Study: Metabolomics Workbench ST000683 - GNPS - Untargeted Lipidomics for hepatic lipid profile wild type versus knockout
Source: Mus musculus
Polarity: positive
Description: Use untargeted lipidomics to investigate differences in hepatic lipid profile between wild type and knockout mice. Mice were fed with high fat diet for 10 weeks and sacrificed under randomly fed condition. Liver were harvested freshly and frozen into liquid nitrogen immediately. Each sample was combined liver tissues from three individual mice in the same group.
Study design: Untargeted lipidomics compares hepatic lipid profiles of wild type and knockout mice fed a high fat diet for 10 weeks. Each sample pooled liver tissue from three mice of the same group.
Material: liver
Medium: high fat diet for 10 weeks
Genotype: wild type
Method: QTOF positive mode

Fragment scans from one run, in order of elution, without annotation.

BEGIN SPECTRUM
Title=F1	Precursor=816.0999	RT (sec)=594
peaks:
pic 184.0719 / 15
pic 233.1868 / 5
pic 264.2673 / 4
pic 495.4409 / 4
pic 517.4313 / 5
pic 519.4377 / 8
pic 523.4725 / 6
pic 543.4378 / 34
pic 545.4555 / 16
pic 547.4684 / 9
pic 549.4843 / 100
pic 551.5014 / 21
pic 561.5607 / 4
pic 571.4682 / 11
pic 575.5002 / 16
pic 577.5171 / 42
pic 603.5345 / 4
pic 799.6912 / 12
END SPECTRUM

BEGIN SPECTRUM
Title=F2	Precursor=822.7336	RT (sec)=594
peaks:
pic 521.4417 / 2
pic 522.4586 / 4
pic 523.4624 / 7
pic 524.4671 / 7
pic 525.4684 / 4
pic 547.4614 / 4
pic 548.4706 / 8
pic 549.4786 / 12
pic 550.4799 / 14
pic 551.4857 / 12
pic 552.4938 / 2
pic 575.4948 / 6
pic 576.4952 / 8
pic 577.5013 / 9
pic 578.5151 / 5
pic 579.5214 / 3
pic 805.7150 / 3
pic 822.7349 / 100
END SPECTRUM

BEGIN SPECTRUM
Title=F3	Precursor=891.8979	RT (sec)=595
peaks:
pic 547.4713 / 23
pic 549.4841 / 10
pic 575.5025 / 14
pic 576.5038 / 23
pic 577.5135 / 76
pic 578.5181 / 100
pic 579.5278 / 72
pic 580.5251 / 57
pic 591.4990 / 8
pic 592.4996 / 9
pic 601.5122 / 8
pic 617.5057 / 11
pic 618.5136 / 20
pic 619.4734 / 8
pic 619.5311 / 13
pic 623.5031 / 11
pic 874.7452 / 32
pic 875.7087 / 11
END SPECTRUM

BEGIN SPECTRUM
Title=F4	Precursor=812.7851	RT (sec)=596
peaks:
pic 184.0726 / 44
pic 185.0759 / 3
pic 186.0804 / 2
pic 236.2390 / 4
pic 262.2530 / 11
pic 264.2678 / 22
pic 336.3221 / 2
pic 530.5347 / 6
pic 556.5451 / 11
pic 558.5544 / 12
pic 584.6008 / 4
pic 627.5303 / 10
pic 627.5529 / 2
pic 794.6942 / 3
pic 810.0483 / 2
pic 812.7870 / 100
END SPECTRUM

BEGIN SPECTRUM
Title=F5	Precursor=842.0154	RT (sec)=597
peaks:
pic 231.1733 / 2
pic 233.1886 / 4
pic 313.2758 / 3
pic 521.4593 / 3
pic 523.4668 / 3
pic 543.4415 / 9
pic 545.4512 / 13
pic 547.4717 / 3
pic 549.4848 / 7
pic 569.4539 / 26
pic 571.4772 / 7
pic 573.4871 / 5
pic 575.5018 / 100
pic 577.5163 / 36
pic 597.4863 / 3
pic 603.5324 / 3
pic 807.6732 / 3
pic 825.6962 / 18
END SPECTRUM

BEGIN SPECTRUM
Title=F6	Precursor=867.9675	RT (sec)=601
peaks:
pic 257.1899 / 12
pic 311.2371 / 9
pic 523.4711 / 100
pic 547.4656 / 8
pic 549.4894 / 15
pic 569.4565 / 17
pic 571.4704 / 9
pic 573.4868 / 9
pic 575.5051 / 17
pic 577.5179 / 50
pic 578.5248 / 8
pic 579.5215 / 11
pic 595.4711 / 44
pic 597.4829 / 8
pic 601.5139 / 16
pic 603.5364 / 19
pic 623.5048 / 25
pic 851.7081 / 73
END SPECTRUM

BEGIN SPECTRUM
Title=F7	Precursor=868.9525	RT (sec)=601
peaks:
pic 257.1904 / 14
pic 311.2406 / 8
pic 313.2749 / 7
pic 523.4715 / 100
pic 547.4706 / 9
pic 549.4891 / 13
pic 569.4545 / 18
pic 571.4720 / 11
pic 573.4861 / 7
pic 575.5020 / 20
pic 577.5173 / 53
pic 595.4708 / 47
pic 597.4913 / 9
pic 601.5196 / 17
pic 603.5322 / 24
pic 623.5030 / 28
pic 851.7112 / 84
pic 852.7056 / 6
END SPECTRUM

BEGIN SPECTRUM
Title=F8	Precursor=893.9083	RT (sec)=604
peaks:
pic 88.1126 / 6
pic 293.2252 / 3
pic 311.2416 / 9
pic 313.2712 / 4
pic 549.4882 / 100
pic 551.5005 / 8
pic 573.4887 / 7
pic 575.5027 / 19
pic 577.5099 / 7
pic 578.5219 / 5
pic 579.5185 / 6
pic 580.5349 / 5
pic 595.4779 / 3
pic 597.4845 / 4
pic 603.5410 / 4
pic 621.4832 / 37
pic 623.5012 / 31
pic 877.7282 / 20
END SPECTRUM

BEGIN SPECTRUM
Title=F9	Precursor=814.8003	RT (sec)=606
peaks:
pic 184.0722 / 4
pic 185.0712 / 1
pic 236.2369 / 3
pic 264.2670 / 16
pic 336.3269 / 1
pic 530.5257 / 1
pic 558.5605 / 14
pic 586.5902 / 2
pic 812.2123 / 1
pic 812.2577 / 1
pic 814.7983 / 100
END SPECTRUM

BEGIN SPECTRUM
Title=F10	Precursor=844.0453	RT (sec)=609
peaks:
pic 233.1945 / 4
pic 264.2631 / 4
pic 313.2737 / 4
pic 523.4711 / 11
pic 545.4501 / 24
pic 547.4655 / 18
pic 547.4907 / 4
pic 549.4974 / 11
pic 551.4817 / 4
pic 571.4753 / 48
pic 573.4833 / 22
pic 575.4966 / 28
pic 575.5175 / 6
pic 577.5187 / 100
pic 599.4986 / 6
pic 786.5721 / 4
pic 827.6851 / 5
pic 827.7169 / 11
END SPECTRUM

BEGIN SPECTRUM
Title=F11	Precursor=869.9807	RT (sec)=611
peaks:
pic 203.1787 / 5
pic 261.2213 / 7
pic 287.2406 / 10
pic 313.2710 / 15
pic 337.2776 / 6
pic 339.2920 / 6
pic 523.4627 / 10
pic 549.4861 / 84
pic 551.5024 / 30
pic 571.4705 / 38
pic 573.4879 / 75
pic 575.5048 / 85
pic 577.5150 / 48
pic 597.4866 / 100
pic 599.5027 / 52
pic 601.5208 / 10
pic 603.5326 / 48
pic 853.7281 / 78
END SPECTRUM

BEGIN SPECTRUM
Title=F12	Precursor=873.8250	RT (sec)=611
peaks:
pic 261.2218 / 6
pic 263.2376 / 10
pic 264.2411 / 5
pic 313.2744 / 5
pic 573.4866 / 46
pic 574.4897 / 62
pic 575.5007 / 70
pic 576.5043 / 97
pic 577.5169 / 27
pic 578.5204 / 39
pic 599.5016 / 56
pic 600.5052 / 82
pic 601.5179 / 43
pic 602.5198 / 64
pic 604.5374 / 6
pic 838.7363 / 18
pic 856.7448 / 100
pic 870.9872 / 8
END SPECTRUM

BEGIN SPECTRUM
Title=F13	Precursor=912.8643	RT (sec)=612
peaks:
pic 564.5070 / 16
pic 565.5081 / 11
pic 576.5068 / 13
pic 577.5114 / 16
pic 589.5167 / 15
pic 590.5208 / 26
pic 591.5258 / 29
pic 612.5104 / 12
pic 613.5099 / 19
pic 626.5192 / 16
pic 627.5302 / 17
pic 630.6182 / 23
pic 632.6346 / 30
pic 638.5212 / 21
pic 639.5248 / 20
pic 877.7371 / 18
pic 894.8521 / 100
pic 895.7625 / 91
END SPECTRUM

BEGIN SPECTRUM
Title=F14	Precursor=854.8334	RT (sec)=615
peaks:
pic 250.2529 / 4
pic 262.2540 / 4
pic 264.2674 / 5
pic 572.5758 / 4
pic 598.5931 / 7
pic 599.5034 / 1
pic 600.6019 / 4
pic 837.7261 / 1
pic 837.7408 / 1
pic 854.8325 / 100
END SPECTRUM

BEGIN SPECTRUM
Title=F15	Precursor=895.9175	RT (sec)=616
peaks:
pic 88.1134 / 4
pic 264.2686 / 16
pic 265.2690 / 9
pic 293.2266 / 4
pic 311.2366 / 8
pic 313.2718 / 6
pic 549.4977 / 3
pic 551.5040 / 100
pic 575.4996 / 20
pic 577.5188 / 12
pic 587.5011 / 2
pic 599.5101 / 5
pic 601.5135 / 3
pic 612.6056 / 11
pic 613.6107 / 24
pic 623.5031 / 60
pic 879.6951 / 2
pic 879.7488 / 16
END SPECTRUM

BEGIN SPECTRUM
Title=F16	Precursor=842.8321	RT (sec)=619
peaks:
pic 264.2672 / 15
pic 364.3532 / 1
pic 558.5558 / 1
pic 586.5858 / 16
pic 842.8314 / 100
END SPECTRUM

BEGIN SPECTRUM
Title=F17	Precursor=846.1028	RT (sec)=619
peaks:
pic 261.2307 / 2
pic 547.4711 / 24
pic 549.4870 / 59
pic 551.4988 / 12
pic 573.4872 / 91
pic 575.4982 / 100
pic 577.5198 / 25
pic 601.5210 / 14
pic 811.7216 / 3
pic 829.7231 / 9
pic 829.7412 / 3
pic 829.7632 / 3
END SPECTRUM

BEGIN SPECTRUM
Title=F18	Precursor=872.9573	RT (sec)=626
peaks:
pic 261.2201 / 2
pic 263.2367 / 3
pic 287.2384 / 2
pic 313.2749 / 5
pic 549.4876 / 2
pic 551.5043 / 25
pic 573.4873 / 45
pic 574.4921 / 3
pic 575.5027 / 100
pic 576.5049 / 6
pic 577.5177 / 33
pic 599.5023 / 80
pic 601.5178 / 41
pic 602.5189 / 2
pic 603.5360 / 4
pic 837.7346 / 4
pic 855.7383 / 38
pic 856.7375 / 3
END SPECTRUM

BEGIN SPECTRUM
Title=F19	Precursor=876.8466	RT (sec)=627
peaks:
pic 263.2371 / 4
pic 264.2404 / 4
pic 265.2511 / 4
pic 266.2572 / 2
pic 574.4890 / 2
pic 575.5036 / 38
pic 576.5063 / 88
pic 577.5101 / 100
pic 578.5211 / 75
pic 579.5244 / 78
pic 601.5193 / 31
pic 602.5221 / 86
pic 603.5252 / 99
pic 604.5378 / 19
pic 605.5407 / 22
pic 841.7567 / 6
pic 859.7676 / 36
pic 873.9988 / 5
END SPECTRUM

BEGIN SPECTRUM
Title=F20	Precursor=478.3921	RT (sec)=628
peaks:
pic 88.1131 / 100
pic 149.1270 / 3
pic 167.9921 / 2
pic 392.1173 / 4
pic 478.3948 / 63
END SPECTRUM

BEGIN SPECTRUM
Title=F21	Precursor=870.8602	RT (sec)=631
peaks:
pic 264.2686 / 16
pic 392.3905 / 1
pic 551.5066 / 1
pic 573.4832 / 1
pic 575.5017 / 1
pic 577.5187 / 2
pic 586.5953 / 4
pic 614.6247 / 12
pic 850.7985 / 1
pic 868.0733 / 1
pic 870.8628 / 100
END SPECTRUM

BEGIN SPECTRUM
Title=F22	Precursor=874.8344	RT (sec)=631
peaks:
pic 263.2370 / 5
pic 265.2530 / 3
pic 313.2738 / 3
pic 339.2891 / 3
pic 551.5054 / 3
pic 573.4862 / 2
pic 575.5024 / 98
pic 576.5073 / 3
pic 577.5181 / 84
pic 578.5223 / 2
pic 601.5182 / 100
pic 602.5269 / 3
pic 603.5333 / 27
pic 839.7532 / 3
pic 857.7595 / 22
pic 871.9885 / 3
END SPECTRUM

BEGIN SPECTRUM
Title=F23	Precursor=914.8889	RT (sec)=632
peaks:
pic 264.2681 / 11
pic 577.5159 / 6
pic 587.5012 / 7
pic 589.5168 / 9
pic 591.5338 / 9
pic 599.5010 / 3
pic 601.5178 / 41
pic 603.5344 / 12
pic 612.6086 / 4
pic 614.6231 / 13
pic 615.5336 / 68
pic 616.5364 / 2
pic 617.5507 / 41
pic 627.5349 / 8
pic 629.5517 / 12
pic 641.5480 / 7
pic 896.8776 / 100
pic 897.7925 / 21
END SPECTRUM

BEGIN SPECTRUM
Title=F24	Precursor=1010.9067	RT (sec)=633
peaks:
pic 88.1126 / 1
pic 102.1273 / 31
pic 175.1179 / 3
pic 577.5038 / 4
pic 577.5292 / 5
pic 876.7936 / 33
pic 1010.8990 / 100
END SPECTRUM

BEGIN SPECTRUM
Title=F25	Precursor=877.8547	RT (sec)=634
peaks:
pic 239.2362 / 2
pic 265.2523 / 7
pic 266.2561 / 3
pic 339.2893 / 3
pic 575.5028 / 3
pic 576.5060 / 5
pic 576.6833 / 2
pic 577.5171 / 74
pic 578.5207 / 100
pic 579.5273 / 4
pic 580.0952 / 3
pic 580.5285 / 3
pic 603.5330 / 58
pic 604.5369 / 81
pic 605.5497 / 3
pic 606.5479 / 4
pic 860.7794 / 19
pic 875.0070 / 5
END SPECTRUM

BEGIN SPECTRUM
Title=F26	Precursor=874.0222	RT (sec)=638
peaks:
pic 263.2365 / 2
pic 573.4883 / 3
pic 574.4876 / 4
pic 575.5019 / 100
pic 576.5096 / 8
pic 577.5181 / 70
pic 578.5167 / 2
pic 599.4986 / 2
pic 600.5082 / 6
pic 601.5179 / 86
pic 602.5281 / 4
pic 603.5334 / 15
pic 856.7488 / 4
pic 857.7546 / 10
END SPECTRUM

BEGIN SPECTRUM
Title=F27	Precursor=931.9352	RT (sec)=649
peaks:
pic 575.5031 / 11
pic 576.5072 / 19
pic 578.5213 / 10
pic 601.5186 / 14
pic 602.5223 / 24
pic 603.5327 / 58
pic 604.5358 / 76
pic 605.5496 / 10
pic 606.5517 / 15
pic 629.5503 / 16
pic 630.5538 / 31
pic 631.5639 / 74
pic 632.5670 / 100
pic 633.5856 / 23
pic 634.5844 / 39
pic 657.5809 / 13
pic 658.5845 / 30
pic 914.8247 / 37
END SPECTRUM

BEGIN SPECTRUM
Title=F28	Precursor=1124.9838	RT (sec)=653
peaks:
pic 549.4977 / 1
pic 573.4934 / 2
pic 575.5052 / 6
pic 577.5173 / 6
pic 599.5031 / 3
pic 601.5209 / 3
pic 603.5344 / 2
pic 625.5187 / 1
pic 801.6760 / 1
pic 801.7108 / 1
pic 803.7122 / 5
pic 825.6925 / 10
pic 827.7117 / 5
pic 851.7113 / 21
pic 853.7061 / 2
pic 853.7344 / 3
pic 1107.9514 / 7
pic 1124.9733 / 100
END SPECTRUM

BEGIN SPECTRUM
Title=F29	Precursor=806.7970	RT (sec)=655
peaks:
pic 184.0714 / 21
pic 255.2339 / 2
pic 267.2672 / 8
pic 789.7711 / 100
pic 806.8068 / 32
END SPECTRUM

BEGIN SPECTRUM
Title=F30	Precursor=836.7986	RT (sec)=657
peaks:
pic 537.5221 / 27
pic 549.4869 / 4
pic 551.4994 / 11
pic 563.5381 / 100
pic 565.5554 / 11
pic 577.5171 / 10
pic 591.5739 / 4
pic 819.7781 / 14
pic 836.7902 / 65
END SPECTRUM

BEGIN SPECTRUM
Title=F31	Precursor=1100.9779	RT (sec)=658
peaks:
pic 489.4284 / 1
pic 551.5029 / 2
pic 571.4805 / 1
pic 575.5021 / 3
pic 577.5172 / 28
pic 601.5085 / 1
pic 603.5384 / 2
pic 801.6949 / 30
pic 802.6909 / 1
pic 803.7151 / 3
pic 827.7089 / 44
pic 829.7266 / 2
pic 1083.9485 / 9
pic 1100.9784 / 100
END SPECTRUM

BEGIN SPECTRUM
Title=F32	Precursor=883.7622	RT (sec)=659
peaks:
pic 551.4980 / 3
pic 552.5054 / 21
pic 553.5081 / 30
pic 554.5091 / 19
pic 579.5355 / 11
pic 580.5341 / 53
pic 581.5410 / 91
pic 582.5430 / 74
pic 607.5684 / 11
pic 608.5710 / 51
pic 609.5724 / 100
pic 610.5745 / 94
pic 627.5205 / 4
pic 865.7744 / 4
END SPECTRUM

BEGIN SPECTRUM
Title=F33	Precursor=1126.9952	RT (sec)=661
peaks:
pic 551.5046 / 1
pic 571.4733 / 1
pic 573.4863 / 2
pic 575.5028 / 5
pic 577.5182 / 15
pic 597.4883 / 1
pic 599.5016 / 3
pic 601.5174 / 2
pic 603.5334 / 8
pic 803.7148 / 1
pic 805.7241 / 4
pic 825.6959 / 2
pic 827.7123 / 25
pic 829.7268 / 4
pic 853.7278 / 30
pic 855.7493 / 2
pic 1109.9697 / 7
pic 1126.9937 / 100
END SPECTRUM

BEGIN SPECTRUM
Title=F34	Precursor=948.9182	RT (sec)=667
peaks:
pic 592.5342 / 13
pic 603.5330 / 28
pic 604.5357 / 37
pic 605.5398 / 37
pic 618.5491 / 13
pic 619.5567 / 16
pic 620.5687 / 17
pic 621.5694 / 17
pic 632.5685 / 12
pic 633.5746 / 17
pic 634.5797 / 14
pic 635.5854 / 14
pic 647.5909 / 36
pic 648.5990 / 83
pic 649.6019 / 100
pic 661.6025 / 12
pic 674.6110 / 14
pic 675.6213 / 19
END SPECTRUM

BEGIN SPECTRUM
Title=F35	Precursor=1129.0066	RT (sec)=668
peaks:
pic 517.4596 / 1
pic 551.5043 / 1
pic 573.4854 / 4
pic 575.5014 / 14
pic 577.5175 / 18
pic 579.5347 / 1
pic 599.5032 / 4
pic 601.5155 / 4
pic 603.5333 / 9
pic 605.5466 / 3
pic 801.6907 / 3
pic 827.7073 / 6
pic 829.7266 / 28
pic 831.7406 / 6
pic 855.7430 / 39
pic 857.7558 / 3
pic 1111.9814 / 10
pic 1129.0082 / 100
END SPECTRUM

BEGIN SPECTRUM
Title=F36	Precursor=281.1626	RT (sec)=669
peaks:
pic 121.0274 / 4
pic 122.0333 / 5
pic 123.0329 / 4
pic 149.0231 / 65
pic 150.0263 / 82
pic 151.0286 / 100
pic 205.0850 / 4
pic 206.0896 / 8
pic 207.0926 / 17
pic 281.1667 / 21
END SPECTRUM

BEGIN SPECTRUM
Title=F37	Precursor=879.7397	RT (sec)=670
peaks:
pic 552.5057 / 3
pic 575.5047 / 3
pic 577.5201 / 44
pic 578.5240 / 93
pic 579.5292 / 81
pic 580.5344 / 87
pic 597.4886 / 6
pic 599.5024 / 4
pic 601.5225 / 3
pic 603.5328 / 5
pic 604.5378 / 21
pic 605.5468 / 70
pic 606.5527 / 100
pic 623.5014 / 5
pic 862.7884 / 6
pic 876.9466 / 3
pic 877.0062 / 2
END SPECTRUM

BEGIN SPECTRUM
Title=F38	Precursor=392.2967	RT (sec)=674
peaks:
pic 71.0880 / 3
pic 72.0904 / 2
pic 121.0281 / 2
pic 149.0231 / 100
pic 150.0261 / 55
pic 167.0342 / 13
pic 168.0358 / 7
pic 279.1596 / 4
pic 280.1612 / 6
END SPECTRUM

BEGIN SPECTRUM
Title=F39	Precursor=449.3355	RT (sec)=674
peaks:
pic 59.0630 / 39
pic 88.1154 / 2
pic 221.1334 / 1
pic 449.3414 / 100
END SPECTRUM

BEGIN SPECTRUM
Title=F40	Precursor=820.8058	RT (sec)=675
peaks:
pic 491.4883 / 3
pic 519.5065 / 2
pic 521.4579 / 26
pic 521.5291 / 11
pic 523.4728 / 26
pic 547.4714 / 75
pic 547.5420 / 16
pic 549.4863 / 100
pic 549.5587 / 12
pic 561.5699 / 4
pic 575.4995 / 62
pic 577.5181 / 10
pic 803.7098 / 4
END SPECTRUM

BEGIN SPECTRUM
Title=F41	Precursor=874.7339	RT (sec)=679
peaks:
pic 263.2370 / 6
pic 265.2525 / 4
pic 313.2741 / 3
pic 339.2902 / 3
pic 573.4876 / 2
pic 574.4886 / 2
pic 575.5021 / 100
pic 576.5085 / 6
pic 577.5168 / 84
pic 600.5065 / 3
pic 601.5177 / 97
pic 602.5248 / 3
pic 603.5330 / 44
pic 839.7480 / 5
pic 857.7590 / 30
pic 871.9902 / 4
END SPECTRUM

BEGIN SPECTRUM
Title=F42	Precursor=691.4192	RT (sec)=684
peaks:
pic 301.1420 / 26
pic 369.3529 / 4
pic 370.3556 / 4
pic 413.2639 / 100
pic 691.4174 / 23
END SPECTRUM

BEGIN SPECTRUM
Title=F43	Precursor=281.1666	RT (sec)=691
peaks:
pic 121.0267 / 4
pic 122.0310 / 3
pic 123.0328 / 3
pic 149.0228 / 50
pic 150.0261 / 84
pic 151.0276 / 100
pic 205.0857 / 3
pic 206.0889 / 6
pic 207.0935 / 16
pic 281.1649 / 19
END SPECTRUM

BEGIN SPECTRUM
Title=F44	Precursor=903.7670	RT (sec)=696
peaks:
pic 575.5015 / 5
pic 576.5064 / 8
pic 577.5171 / 4
pic 578.5219 / 7
pic 601.5162 / 5
pic 602.5214 / 10
pic 603.5337 / 61
pic 604.5373 / 100
pic 605.5483 / 7
pic 606.5516 / 12
pic 629.5494 / 6
pic 630.5529 / 14
pic 632.5693 / 3
pic 886.7933 / 12
END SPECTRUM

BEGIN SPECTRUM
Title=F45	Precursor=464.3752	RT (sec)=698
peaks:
pic 74.0980 / 66
pic 88.1163 / 7
pic 149.0201 / 2
pic 179.0831 / 3
pic 197.1260 / 5
pic 296.2002 / 3
pic 377.2349 / 7
pic 381.2259 / 4
pic 381.2595 / 15
pic 429.2427 / 3
pic 447.1207 / 4
pic 447.3615 / 6
pic 447.4027 / 12
pic 464.3806 / 100
END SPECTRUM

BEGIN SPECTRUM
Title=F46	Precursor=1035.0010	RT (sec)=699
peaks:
pic 175.1178 / 3
pic 239.2389 / 5
pic 255.2310 / 2
pic 267.2629 / 2
pic 509.4624 / 2
pic 733.6934 / 2
pic 761.7050 / 2
pic 761.7267 / 8
pic 761.7628 / 4
pic 901.7113 / 2
pic 952.8815 / 3
pic 1017.9773 / 78
pic 1034.9951 / 100
END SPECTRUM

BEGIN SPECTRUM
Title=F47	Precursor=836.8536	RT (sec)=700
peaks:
pic 184.0731 / 11
pic 257.2475 / 3
pic 305.2510 / 4
pic 479.4796 / 6
pic 493.4944 / 6
pic 535.5491 / 24
pic 536.4848 / 3
pic 537.4891 / 38
pic 549.4892 / 10
pic 551.5041 / 28
pic 563.5024 / 100
pic 563.5742 / 83
pic 564.5008 / 3
pic 565.5190 / 11
pic 577.5174 / 36
pic 591.5286 / 4
pic 651.5408 / 9
pic 819.7964 / 15
END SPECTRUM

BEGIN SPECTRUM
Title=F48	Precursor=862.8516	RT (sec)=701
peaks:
pic 505.4984 / 5
pic 549.4836 / 2
pic 561.5593 / 6
pic 562.4918 / 2
pic 563.5027 / 100
pic 563.5726 / 20
pic 564.5045 / 3
pic 565.5209 / 11
pic 575.5031 / 16
pic 576.5120 / 3
pic 577.5175 / 76
pic 589.5178 / 95
pic 589.5862 / 14
pic 590.5217 / 2
pic 591.5344 / 9
pic 591.6012 / 2
pic 603.5347 / 23
pic 845.7588 / 6
END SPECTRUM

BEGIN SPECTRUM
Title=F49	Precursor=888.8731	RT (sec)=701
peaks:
pic 531.5097 / 4
pic 575.5051 / 18
pic 577.5166 / 8
pic 587.5052 / 3
pic 587.5701 / 5
pic 588.5125 / 2
pic 589.5193 / 100
pic 589.5914 / 18
pic 590.5181 / 3
pic 591.5310 / 39
pic 591.6014 / 6
pic 601.5186 / 31
pic 602.5260 / 2
pic 603.5322 / 47
pic 615.5322 / 22
pic 617.5529 / 6
pic 870.8594 / 3
pic 871.7751 / 14
END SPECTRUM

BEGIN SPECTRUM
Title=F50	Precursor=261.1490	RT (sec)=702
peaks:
pic 88.1104 / 9
pic 98.9750 / 100
pic 99.9819 / 30
pic 132.1389 / 5
pic 141.0109 / 22
pic 142.0330 / 8
pic 159.9997 / 23
pic 160.0336 / 52
pic 201.0586 / 19
pic 201.0717 / 74
pic 208.1731 / 20
END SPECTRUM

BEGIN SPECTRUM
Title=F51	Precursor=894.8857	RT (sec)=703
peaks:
pic 549.4863 / 7
pic 551.5015 / 8
pic 565.5530 / 4
pic 573.4855 / 5
pic 575.5026 / 7
pic 579.5343 / 9
pic 593.5856 / 57
pic 597.4868 / 4
pic 599.5068 / 2
pic 607.5637 / 4
pic 621.4880 / 4
pic 621.6173 / 100
pic 623.5056 / 4
pic 649.6490 / 2
pic 877.7292 / 2
pic 877.8592 / 10
END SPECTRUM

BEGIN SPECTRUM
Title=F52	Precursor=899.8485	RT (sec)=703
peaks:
pic 287.2370 / 6
pic 575.5033 / 16
pic 576.5042 / 31
pic 577.5182 / 48
pic 578.5204 / 79
pic 599.5020 / 47
pic 600.5045 / 99
pic 601.5180 / 76
pic 602.5211 / 100
pic 603.5328 / 21
pic 604.5383 / 18
pic 625.5170 / 20
pic 626.5213 / 47
pic 627.5336 / 6
pic 628.5366 / 8
pic 864.7465 / 10
pic 882.7627 / 95
pic 883.7718 / 6
END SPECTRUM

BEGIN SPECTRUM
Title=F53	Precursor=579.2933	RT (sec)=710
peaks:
pic 301.1411 / 100
pic 579.2917 / 16
END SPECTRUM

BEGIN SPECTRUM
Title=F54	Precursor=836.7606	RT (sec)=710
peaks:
pic 184.0730 / 6
pic 185.0703 / 1
pic 536.4648 / 2
pic 537.4879 / 23
pic 549.4751 / 2
pic 551.5002 / 8
pic 561.4835 / 1
pic 562.4809 / 2
pic 563.5019 / 43
pic 563.5839 / 2
pic 564.4874 / 3
pic 565.5082 / 4
pic 565.5289 / 4
pic 577.5143 / 20
pic 651.5334 / 9
pic 653.5775 / 2
pic 819.7740 / 3
pic 836.7665 / 100
END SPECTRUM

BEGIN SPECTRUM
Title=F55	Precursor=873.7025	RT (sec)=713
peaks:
pic 263.2380 / 3
pic 573.4862 / 26
pic 574.4889 / 49
pic 575.5015 / 59
pic 576.5042 / 100
pic 577.5153 / 11
pic 578.5200 / 17
pic 599.5008 / 31
pic 600.5060 / 61
pic 601.5175 / 27
pic 602.5189 / 50
pic 838.7360 / 5
pic 856.7451 / 53
END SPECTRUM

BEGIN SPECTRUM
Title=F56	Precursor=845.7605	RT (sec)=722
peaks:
pic 545.4568 / 6
pic 547.4693 / 35
pic 548.4740 / 53
pic 549.4875 / 23
pic 550.4925 / 15
pic 571.4711 / 12
pic 572.4682 / 29
pic 573.4872 / 61
pic 574.4908 / 100
pic 575.4990 / 34
pic 576.5099 / 18
pic 577.5169 / 10
pic 578.5162 / 14
pic 599.5036 / 7
pic 600.5035 / 16
pic 758.5655 / 8
pic 787.5919 / 14
pic 828.7145 / 35
END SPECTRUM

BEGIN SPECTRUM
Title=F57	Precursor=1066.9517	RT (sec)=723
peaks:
pic 119.0853 / 1
pic 177.1632 / 7
pic 269.2262 / 2
pic 285.2576 / 1
pic 321.2562 / 2
pic 347.2729 / 2
pic 361.2928 / 1
pic 405.3490 / 1
pic 444.3746 / 6
pic 537.4453 / 9
pic 577.4971 / 1
pic 603.5101 / 2
pic 617.5255 / 1
pic 657.5579 / 1
pic 669.5680 / 1
pic 793.6838 / 30
pic 1049.9207 / 24
pic 1066.9506 / 100
END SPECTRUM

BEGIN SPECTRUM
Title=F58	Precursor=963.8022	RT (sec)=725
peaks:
pic 878.7317 / 5
pic 879.7399 / 3
pic 881.7552 / 86
pic 882.7701 / 3
pic 905.7551 / 8
pic 919.7340 / 2
pic 963.8080 / 100
END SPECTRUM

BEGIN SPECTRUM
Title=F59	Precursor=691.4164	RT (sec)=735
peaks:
pic 301.1409 / 28
pic 413.2663 / 100
pic 576.5108 / 3
pic 691.4211 / 29
END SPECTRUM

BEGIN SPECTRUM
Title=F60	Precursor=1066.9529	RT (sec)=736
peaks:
pic 121.1009 / 1
pic 177.1633 / 11
pic 269.2262 / 1
pic 321.2574 / 5
pic 347.2737 / 2
pic 365.3208 / 2
pic 401.3226 / 1
pic 405.3488 / 1
pic 413.3212 / 1
pic 537.4460 / 8
pic 577.4990 / 1
pic 603.5120 / 4
pic 643.5385 / 1
pic 657.5586 / 3
pic 669.5588 / 3
pic 793.6850 / 39
pic 1049.9282 / 25
pic 1066.9543 / 100
END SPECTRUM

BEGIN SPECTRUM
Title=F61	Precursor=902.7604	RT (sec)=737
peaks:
pic 265.2519 / 2
pic 575.5016 / 9
pic 577.5170 / 8
pic 601.5185 / 11
pic 602.5222 / 7
pic 603.5329 / 100
pic 604.5386 / 4
pic 605.5469 / 16
pic 629.5490 / 15
pic 631.5607 / 3
pic 885.7872 / 11
END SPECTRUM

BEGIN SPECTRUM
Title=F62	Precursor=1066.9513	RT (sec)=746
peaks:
pic 177.1636 / 8
pic 269.2265 / 2
pic 347.2737 / 3
pic 401.3195 / 1
pic 405.3521 / 2
pic 413.3194 / 1
pic 537.4444 / 9
pic 603.5131 / 9
pic 617.5261 / 1
pic 643.5451 / 2
pic 655.5460 / 1
pic 657.5624 / 2
pic 669.5579 / 1
pic 793.6859 / 26
pic 899.7817 / 3
pic 925.8040 / 1
pic 1049.9281 / 27
pic 1066.9536 / 100
END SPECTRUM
